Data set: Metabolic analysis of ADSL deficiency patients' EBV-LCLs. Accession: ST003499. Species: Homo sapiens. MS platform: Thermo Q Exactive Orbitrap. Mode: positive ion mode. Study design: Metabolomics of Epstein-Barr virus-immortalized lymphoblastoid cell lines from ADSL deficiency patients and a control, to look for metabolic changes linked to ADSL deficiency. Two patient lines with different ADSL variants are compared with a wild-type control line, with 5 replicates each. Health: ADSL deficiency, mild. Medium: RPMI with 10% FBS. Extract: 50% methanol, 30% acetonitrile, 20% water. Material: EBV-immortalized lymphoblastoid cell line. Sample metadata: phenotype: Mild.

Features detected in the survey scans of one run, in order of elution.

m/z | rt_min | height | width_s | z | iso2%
175.108 | 12.15 | 9.6e4 | 128 | - | -
223.075 | 12.15 | 8.6e4 | 6 | - | -
205.082 | 12.15 | 7.2e4 | 8 | - | -
639.124 | 12.17 | 4.7e5 | 16 | 1 | -
200.128 | 12.17 | 1.2e5 | 33 | - | -
113.071 | 12.17 | 8.4e4 | 38 | - | -
310.087 | 12.17 | 8.2e4 | 29 | - | -
219.134 | 12.17 | 7.2e4 | 66 | - | -
185.092 | 12.19 | 1.3e5 | 89 | - | -
212.179 | 12.19 | 1.0e5 | 28 | - | -
118.091 | 12.19 | 8.6e4 | 11 | - | -
240.123 | 12.19 | 7.1e4 | 20 | - | -
158.081 | 12.21 | 2.4e5 | 393 | - | -
176.092 | 12.21 | 1.9e5 | 400 | - | -
184.048 | 12.21 | 1.7e5 | 9 | - | -
212.065 | 12.21 | 1.7e5 | 27 | - | -
117.102 | 12.21 | 9.0e4 | 20 | - | -
172.133 | 12.21 | 8.9e4 | 47 | - | -
218.984 | 12.25 | 2.9e5 | 63 | - | -
260.011 | 12.25 | 1.5e5 | 50 | - | -
229.118 | 12.25 | 1.4e5 | 68 | - | -
193.134 | 12.25 | 1.4e5 | 396 | - | -
338.902 | 12.25 | 1.3e5 | 40 | - | -
500.817 | 12.25 | 1.2e5 | 43 | - | -
438.842 | 12.25 | 1.1e5 | 20 | - | -
243.026 | 12.25 | 1.1e5 | 18 | - | -
293.098 | 12.25 | 1.1e5 | 18 | - | -
211.108 | 12.25 | 8.7e4 | 69 | - | -
208.119 | 12.25 | 7.8e4 | 36 | - | -
98.984 | 12.27 | 4.0e5 | 5 | - | -
240.925 | 12.27 | 3.1e5 | 54 | - | -
176.962 | 12.27 | 1.6e5 | 32 | - | -
358.876 | 12.27 | 1.4e5 | 23 | - | -
279.686 | 12.27 | 1.2e5 | 9 | - | -
251.175 | 12.27 | 1.1e5 | 211 | - | -
460.824 | 12.27 | 1.1e5 | 14 | - | -
212.124 | 12.27 | 1.0e5 | 15 | - | -
350.326 | 12.27 | 1.0e5 | 46 | - | -
264.159 | 12.27 | 9.2e4 | 131 | - | -
336.894 | 12.27 | 8.3e4 | 15 | - | -
